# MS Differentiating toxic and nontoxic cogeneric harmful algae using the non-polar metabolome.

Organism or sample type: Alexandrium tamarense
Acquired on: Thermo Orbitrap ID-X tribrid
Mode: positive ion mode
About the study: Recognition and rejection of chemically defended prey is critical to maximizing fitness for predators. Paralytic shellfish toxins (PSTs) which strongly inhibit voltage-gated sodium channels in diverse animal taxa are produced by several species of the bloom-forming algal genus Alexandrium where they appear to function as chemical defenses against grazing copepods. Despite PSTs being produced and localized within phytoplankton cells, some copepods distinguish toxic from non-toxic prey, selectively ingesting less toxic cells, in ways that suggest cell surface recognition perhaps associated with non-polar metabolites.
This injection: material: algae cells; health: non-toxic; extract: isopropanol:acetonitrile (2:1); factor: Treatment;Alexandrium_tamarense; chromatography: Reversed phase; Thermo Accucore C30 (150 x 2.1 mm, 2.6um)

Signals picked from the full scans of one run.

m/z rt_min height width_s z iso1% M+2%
760.588 4.67 2.5e6 4 1 55 16
737.512 4.67 2.4e6 4 1 53 13
637.480 4.67 4.6e5 5 1 43 -
537.572 4.67 3.6e5 4 1 37 -
1341.034 4.68 2.8e5 3 1 102 34
450.467 4.69 1.3e6 4 1 29 8
691.598 4.69 2.7e5 6 1 54 -
550.629 4.70 1.7e6 5 1 39 9
568.509 4.70 3.3e5 3 1 49 -
648.568 4.70 3.1e5 4 1 44 -
694.499 4.70 2.8e5 5 1 54 -
649.588 4.71 2.2e6 4 1 46 10
1138.956 4.71 1.9e6 4 1 54 25
691.635 4.71 1.5e6 4 1 46 13
705.651 4.71 9.0e5 4 1 47 12
1230.035 4.71 6.4e5 3 1 73 29
1208.053 4.71 3.8e5 3 1 81 39
630.526 4.71 2.8e5 4 1 44 -
958.734 4.71 2.6e5 8 1 72 -
949.605 4.72 1.3e6 4 1 67 20
1076.635 4.72 6.0e5 7 1 77 -
495.441 4.72 4.9e5 3 1 34 -
1036.710 4.72 4.7e5 4 1 73 26
907.522 4.72 3.6e5 6 1 66 15
1047.877 4.73 2.4e6 4 1 73 26
530.478 4.73 6.5e5 4 1 51 -
413.266 4.73 5.6e5 14 1 37 -
1028.755 4.73 2.9e5 4 1 65 31
556.604 4.74 3.4e5 3 - - -
1057.001 4.74 2.7e5 4 1 74 58
1098.617 4.75 2.7e5 7 1 72 25
1027.654 4.76 9.9e5 4 1 65 22
987.904 4.76 7.0e5 4 1 76 28
775.693 4.76 6.6e5 5 1 48 14
780.575 4.76 5.5e5 5 1 47 -
475.460 4.77 1.4e6 5 1 31 -
1123.909 4.77 5.1e5 3 1 74 28
830.651 4.77 3.7e5 5 1 48 -
590.536 4.77 2.9e5 5 - - -
772.594 4.78 2.7e6 4 1 48 15
498.536 4.78 2.7e6 4 1 35 8
497.515 4.78 1.2e6 4 1 26 -
526.567 4.78 1.1e6 4 1 42 -
843.755 4.78 9.9e5 4 1 53 16
993.053 4.78 8.0e5 3 1 67 28
511.531 4.78 6.7e5 4 - - -
1117.985 4.78 5.0e5 3 1 71 24
942.739 4.78 3.1e5 7 - - -
709.552 4.78 2.9e5 4 - - -
1007.069 4.78 2.9e5 3 - - -
927.930 4.78 2.7e5 4 1 56 -
568.614 4.78 2.6e5 4 1 49 -
710.572 4.78 2.5e6 4 1 50 13
880.666 4.78 2.0e6 4 1 56 15
777.549 4.78 9.8e5 4 1 51 15
1063.935 4.78 7.7e5 3 1 51 26
634.541 4.78 6.7e5 4 1 34 -
589.483 4.78 5.3e5 4 1 56 -
665.514 4.78 3.9e5 3 1 45 -
811.546 4.78 3.4e5 4 1 63 -
1041.953 4.78 3.4e5 3 1 77 -
617.550 4.78 3.2e5 4 1 46 -
703.470 4.78 2.9e5 4 1 56 -
837.553 4.79 9.1e5 4 1 45 18
1199.940 4.79 6.9e5 4 1 64 31
1275.972 4.79 4.6e5 3 1 108 -
571.472 4.79 3.8e5 3 1 41 -
688.551 4.79 3.5e5 6 1 59 -
786.601 4.80 1.4e6 5 1 55 20
789.564 4.80 3.6e5 6 1 54 -
1203.029 4.81 5.9e5 3 1 56 -
566.598 4.81 5.9e5 4 1 45 -
580.614 4.81 5.0e5 5 1 39 -
1583.144 4.81 4.3e5 2 1 99 67
637.480 4.82 5.3e5 3 1 48 -
792.552 4.82 2.9e5 4 - - -
753.569 4.83 2.7e6 7 - - -
479.494 4.83 2.2e6 6 1 28 6
711.522 4.83 1.2e6 6 1 16 -
1273.911 4.83 1.0e6 4 1 93 44
1349.943 4.83 5.4e5 4 1 89 37
1344.987 4.83 4.7e5 4 1 88 55
616.551 4.83 4.4e5 4 - - -
632.525 4.84 2.7e6 5 1 42 13
747.662 4.84 1.9e6 4 1 47 12
800.604 4.84 1.4e6 2 1 47 -
814.619 4.84 5.3e5 2 - - -
173.448 4.84 5.1e5 7 - - -
1268.956 4.84 5.0e5 3 1 95 51
1294.971 4.84 4.3e5 4 1 87 46
722.510 4.84 4.0e5 3 1 38 -
1141.940 4.85 1.2e6 4 1 81 41
722.527 4.85 1.1e6 7 1 50 14
1369.938 4.85 1.0e6 4 - - -
1299.927 4.85 8.5e5 4 1 70 32
792.606 4.85 6.5e5 7 - - -
791.549 4.85 4.7e5 8 - - -
694.496 4.85 4.1e5 6 1 49 -
1075.713 4.85 3.5e5 6 1 85 -
1383.953 4.85 3.2e5 5 - - -
1398.989 4.86 1.8e6 4 1 84 55
721.507 4.86 1.1e6 6 1 39 14
793.609 4.86 5.5e5 4 - - -
706.496 4.86 5.2e5 5 - - -
607.391 4.86 4.2e5 5 - - -
1385.978 4.86 3.7e5 4 - - -
1325.902 4.86 3.5e5 4 - - -
1102.849 4.86 2.7e5 6 - - -
906.682 4.88 6.0e5 4 1 67 -
173.449 4.88 4.8e5 6 - - -
1070.757 4.89 4.4e5 4 1 70 -
758.572 4.89 2.5e6 4 1 53 15
754.571 4.89 3.4e5 7 - - -
701.410 4.90 3.4e5 7 - - -
733.560 4.90 3.2e5 6 - - -
808.630 4.90 2.6e5 4 - - -
763.528 4.91 5.4e5 4 - - -
732.557 4.93 5.2e5 6 - - -
1156.839 4.93 3.2e5 4 1 73 38
778.559 4.95 5.5e5 4 1 52 -
582.509 4.97 1.8e6 4 1 37 7
478.389 4.97 1.5e6 16 - - -
492.405 4.97 8.0e5 22 - - -
587.465 4.98 1.7e6 4 1 38 7
1151.940 4.98 3.2e5 3 1 68 28
436.342 4.99 1.5e6 14 1 29 4
907.713 4.99 3.0e5 4 1 66 26
479.493 5.00 1.3e6 5 1 37 7
826.557 5.00 7.0e5 6 1 49 11
580.614 5.00 6.4e5 6 1 38 7
416.373 5.00 5.4e5 16 - - -
848.539 5.00 3.6e5 6 1 44 13
405.213 5.00 3.4e5 18 - - -
493.408 5.00 2.8e5 23 - - -
682.541 5.01 2.2e6 6 1 48 11
656.525 5.01 1.3e6 6 1 47 10
566.598 5.01 1.1e6 6 1 38 9
770.651 5.01 9.8e5 5 1 43 13
479.392 5.01 5.0e5 15 - - -
687.496 5.01 1.1e6 4 1 47 14
661.480 5.01 8.4e5 4 1 41 14
710.572 5.01 4.8e5 5 1 46 14
684.556 5.01 3.1e5 8 1 48 -
735.727 5.04 7.4e5 5 1 57 16
287.201 5.06 2.7e5 7 - - -
630.546 5.07 4.5e5 7 1 41 -
981.595 5.07 2.6e5 4 1 46 23
588.499 5.08 8.4e5 7 1 45 -
393.298 5.08 3.7e5 18 - - -
660.556 5.08 3.7e5 6 1 52 10
560.467 5.08 3.2e5 7 1 43 13
692.619 5.08 2.9e5 4 1 43 11
632.525 5.09 2.7e6 5 1 42 8
637.480 5.09 1.5e6 5 1 43 9
565.423 5.09 3.9e5 7 - - -
696.650 5.11 3.8e5 4 1 44 11
413.266 5.13 8.2e5 20 1 29 -
705.614 5.13 3.0e5 6 1 49 14
800.617 5.14 4.8e5 5 1 57 14
620.682 5.14 4.3e5 6 1 45 -
572.525 5.14 3.3e5 4 1 38 -
684.203 5.16 2.2e6 4 1 44 31
658.541 5.18 4.2e5 8 - - -
784.588 5.19 6.8e5 4 1 50 -
762.680 5.19 3.7e5 5 1 26 -
693.578 5.19 3.4e5 4 1 34 -
1263.737 5.20 5.4e5 5 1 78 35
663.454 5.20 4.2e5 6 1 46 -
763.557 5.21 3.1e5 4 1 55 -
764.651 5.21 2.8e5 5 - - -
741.575 5.22 9.7e5 5 1 51 16
761.677 5.22 8.0e5 6 - - -
639.659 5.22 4.8e5 2 - - -
952.765 5.22 3.5e5 4 1 55 -
655.539 5.24 4.8e5 4 1 56 -
1056.786 5.24 4.2e5 4 1 72 26
1014.739 5.24 2.8e5 4 1 87 -
537.535 5.25 2.7e6 4 1 34 7
624.640 5.25 2.2e6 4 1 36 6
1068.669 5.25 2.1e6 4 1 70 27
638.656 5.25 1.7e6 4 1 48 12
928.663 5.25 9.7e5 3 1 57 17
582.593 5.25 9.3e5 4 1 42 11
590.514 5.25 7.5e5 4 1 51 -
794.591 5.25 6.8e5 4 1 51 -
633.557 5.25 5.4e5 4 1 58 -
566.514 5.25 4.5e5 4 1 37 -
986.708 5.25 4.1e5 6 1 67 -
678.614 5.25 2.7e5 4 1 65 -
636.556 5.25 1.9e6 3 1 48 -
629.454 5.25 6.7e5 3 1 40 -
681.468 5.25 6.5e5 3 1 31 -
562.483 5.25 5.9e5 4 1 36 -
538.483 5.25 3.5e5 4 1 31 -
521.456 5.25 3.4e5 3 1 38 -
801.607 5.25 3.2e5 4 - - -
591.498 5.26 2.6e6 4 1 37 -
573.488 5.26 1.9e6 4 1 34 9
289.216 5.26 6.1e5 5 1 20 -
335.258 5.26 3.8e5 5 1 27 -
632.561 5.26 3.8e5 4 - - -
522.597 5.27 4.3e5 6 1 53 -
652.532 5.27 2.9e5 4 - - -
1199.016 5.27 2.6e5 2 1 98 -
1500.029 5.28 1.9e6 3 1 92 55
1545.087 5.28 9.4e5 3 1 110 78
1815.212 5.28 8.5e5 3 1 115 97
1482.018 5.28 7.0e5 4 1 101 58
982.627 5.28 5.5e5 8 1 83 -
1587.134 5.28 3.3e5 3 1 152 98
1838.197 5.28 2.9e5 4 1 81 -
893.524 5.29 1.3e6 7 1 58 -
799.604 5.29 4.4e5 4 - - -
1246.871 5.29 2.8e5 6 1 79 -
1092.807 5.29 2.8e5 4 1 95 -
999.643 5.30 8.2e5 8 1 39 -
1055.656 5.30 4.3e5 6 1 61 30
954.595 5.31 1.4e6 7 1 81 21
792.575 5.31 1.0e6 6 1 49 -
659.572 5.31 9.8e5 5 1 37 -
1013.659 5.31 4.6e5 7 1 44 -
1025.677 5.31 3.3e5 4 - - -
631.240 5.31 2.8e5 3 - - -
894.529 5.32 1.7e6 6 1 31 11
634.541 5.32 1.1e6 4 1 52 -
1905.172 5.32 5.6e5 6 1 160 -
1041.640 5.32 3.3e5 6 - - -
882.546 5.32 3.2e5 4 - - -
1088.834 5.33 6.0e5 4 1 58 28
1920.191 5.33 5.7e5 4 1 71 40
1142.823 5.33 4.8e5 5 1 86 -
888.572 5.33 4.2e5 8 1 31 -
1841.554 5.33 4.0e5 4 1 70 -
1817.060 5.33 3.6e5 4 - - -
532.439 5.33 3.1e5 4 - - -
1727.121 5.34 1.8e6 4 1 106 86
1840.050 5.34 1.5e6 4 1 147 -
1012.663 5.34 9.5e5 2 - - -
934.520 5.34 4.8e5 4 - - -
1831.062 5.34 4.4e5 3 - - -
1863.125 5.34 3.8e5 5 1 156 101
1024.673 5.34 3.6e5 6 - - -
800.604 5.35 6.9e5 3 - - -
999.507 5.35 4.1e5 6 1 49 -
1909.180 5.35 2.7e5 6 - - -
887.569 5.36 6.3e5 7 - - -
840.573 5.36 5.1e5 4 1 40 -
953.575 5.36 2.8e5 8 - - -
998.648 5.37 2.1e6 3 - - -
1572.026 5.37 2.1e6 3 1 109 67
800.617 5.37 3.5e5 6 1 54 -
760.588 5.37 1.9e6 6 1 63 17
564.535 5.37 1.2e6 5 1 38 -
1012.664 5.37 1.1e6 2 - - -
1595.102 5.37 8.8e5 3 1 125 86
1550.044 5.37 5.3e5 3 1 108 93
1532.034 5.37 4.4e5 4 1 120 65
1376.882 5.37 3.9e5 4 1 69 45
632.561 5.37 3.8e5 6 - - -
1637.149 5.37 3.7e5 3 1 125 89
546.525 5.37 2.7e5 4 - - -
970.567 5.38 1.8e6 4 1 75 22
590.514 5.38 5.9e5 4 1 50 -
1014.641 5.38 4.3e5 2 - - -
526.519 5.39 1.7e6 4 1 34 8
714.521 5.39 6.8e5 4 1 50 -
679.470 5.39 5.8e5 7 1 67 -
1834.061 5.39 5.8e5 5 1 130 89
685.551 5.39 5.3e5 4 - - -
731.484 5.39 3.6e5 6 1 62 -
756.635 5.40 1.6e6 5 1 44 11
908.740 5.40 3.6e5 5 1 85 -
313.274 5.41 2.3e6 4 1 19 -
623.503 5.41 1.4e6 4 1 44 -
881.543 5.41 5.8e5 9 1 62 24
921.538 5.41 4.5e5 6 1 75 72
1850.057 5.42 2.0e6 4 1 142 -
1566.039 5.42 1.9e6 4 1 100 60
1612.100 5.42 9.3e5 4 1 53 26
632.525 5.42 6.8e5 5 1 38 -
924.548 5.42 5.9e5 4 - - -
1653.144 5.42 5.7e5 3 1 88 82
1611.097 5.42 4.8e5 5 - - -
1299.047 5.42 4.0e5 5 1 126 60
311.237 5.42 3.3e5 6 - - -
702.548 5.42 3.2e5 6 1 66 -
1588.021 5.43 1.3e6 4 1 111 78
970.590 5.43 8.2e5 5 1 64 28
173.448 5.43 4.7e5 5 - - -
1015.638 5.43 4.1e5 6 1 64 -
728.619 5.43 4.1e5 6 1 45 -
385.274 5.43 4.0e5 6 - - -
1307.013 5.43 4.0e5 7 - - -
998.622 5.43 3.8e5 4 1 66 -
1040.669 5.43 3.7e5 6 1 88 -
643.521 5.43 3.3e5 6 - - -
647.235 5.43 3.0e5 3 1 34 -
742.635 5.43 2.9e5 6 - - -
1548.029 5.43 2.8e5 4 1 77 -
1029.654 5.43 2.8e5 6 1 59 -
914.567 5.43 2.8e5 4 - - -
1938.165 5.43 2.7e5 4 1 103 95
868.535 5.44 1.6e6 4 1 64 -
940.551 5.44 7.6e5 8 1 27 19
909.519 5.44 2.6e5 3 - - -
912.561 5.46 9.6e5 4 1 78 25
779.565 5.46 8.4e5 5 1 52 25
1593.058 5.46 3.7e5 3 1 65 -
339.289 5.46 3.5e5 4 - - -
923.554 5.47 1.5e6 4 1 67 -
452.483 5.47 1.3e6 7 1 32 -
939.548 5.47 1.0e6 7 - - -
904.631 5.47 1.0e6 5 1 75 16
1330.018 5.47 9.4e5 4 1 86 41
991.736 5.47 5.2e5 6 1 77 19
1056.627 5.47 4.6e5 6 1 52 26
693.614 5.47 4.4e5 4 1 33 -
667.530 5.47 4.0e5 4 1 58 -
1024.674 5.47 3.5e5 4 1 95 -
949.689 5.47 3.0e5 5 1 55 27
1054.777 5.47 2.8e5 4 1 60 -
923.517 5.48 5.3e5 7 - - -
945.535 5.48 4.1e5 4 1 75 -
1005.752 5.48 3.2e5 5 1 58 -
712.588 5.48 2.2e6 4 1 47 11
719.630 5.48 7.3e5 6 1 63 -
705.486 5.48 2.8e5 4 1 63 -
589.567 5.49 3.2e5 4 1 35 -
838.634 5.50 2.5e6 4 1 58 21
889.511 5.50 5.3e5 4 1 53 -
750.559 5.50 4.6e5 13 - - -
956.755 5.50 2.9e5 4 1 68 -
815.559 5.51 2.8e6 4 1 59 17
492.405 5.51 8.2e5 11 - - -
837.614 5.51 3.1e5 4 1 43 -
458.420 5.51 2.6e5 8 1 33 -
478.389 5.52 1.8e6 11 - - -
638.514 5.52 1.3e6 4 1 43 10
416.373 5.52 5.1e5 13 - - -
615.438 5.53 1.8e6 4 1 47 9
478.498 5.55 3.7e5 4 1 37 -
764.574 5.55 3.4e5 13 - - -
393.298 5.56 3.5e5 9 1 24 -
733.609 5.58 3.2e5 5 1 48 11
864.714 5.59 4.1e5 4 1 65 14
413.266 5.60 9.6e5 9 1 31 4
437.345 5.60 5.4e5 10 1 17 -
1010.658 5.60 3.3e5 4 1 86 27
945.535 5.60 2.7e5 4 1 78 20
631.452 5.61 2.8e5 4 - - -
563.465 5.61 2.4e6 3 1 34 7
1103.940 5.61 1.9e6 3 1 71 27
583.633 5.61 4.6e5 2 - - -
558.509 5.62 7.1e5 4 1 41 -
523.472 5.62 3.4e5 4 1 33 -
1471.155 5.64 6.6e5 3 1 95 52
1129.955 5.65 6.9e5 6 1 105 36
931.180 5.65 4.2e5 4 - - -
527.570 5.65 3.1e5 7 - - -
1066.654 5.65 3.0e5 6 1 59 -
916.536 5.65 2.9e5 6 - - -
525.547 5.66 3.2e5 7 - - -
998.666 5.67 9.3e5 6 1 67 -
1497.170 5.67 7.0e5 4 1 104 60
1816.387 5.67 6.7e5 3 1 123 89
173.449 5.67 4.9e5 6 - - -
549.488 5.67 4.5e5 6 1 41 -
1094.729 5.67 3.7e5 5 1 67 -
1069.982 5.67 2.9e5 6 1 93 -
584.525 5.68 2.0e6 5 1 44 -
1326.866 5.68 3.2e5 4 1 91 47
589.480 5.69 2.1e6 5 1 32 6
832.606 5.69 1.2e6 3 1 41 13
1155.971 5.69 1.1e6 4 1 90 36
526.567 5.69 9.2e5 7 - - -
718.646 5.69 5.7e5 4 1 48 -
173.448 5.69 4.1e5 5 - - -
800.604 5.69 3.5e5 11 - - -
925.532 5.69 3.1e5 7 - - -
926.572 5.69 2.9e5 10 1 87 -
906.683 5.69 2.8e5 5 1 87 -
673.588 5.70 1.2e6 4 1 42 -
695.570 5.70 7.6e5 4 1 58 -
962.010 5.70 4.9e5 6 1 58 -
760.693 5.70 4.8e5 3 1 34 -
871.787 5.70 4.4e5 8 1 38 -
554.598 5.70 3.3e5 3 1 44 -
715.527 5.71 1.3e6 4 1 50 9
507.525 5.71 1.3e6 5 1 33 -
594.630 5.71 6.1e5 3 1 37 -
503.491 5.71 5.0e5 8 1 36 -
608.645 5.71 4.3e5 3 1 54 -
634.541 5.72 8.2e5 6 1 38 8
738.603 5.72 7.3e5 5 1 48 -
921.537 5.72 5.2e5 4 1 81 25
928.723 5.72 3.5e5 5 1 58 -
639.496 5.72 3.3e5 4 1 50 -
755.591 5.72 1.9e6 3 1 48 9
849.517 5.72 1.2e6 4 1 70 24
665.512 5.72 8.2e5 4 1 55 -
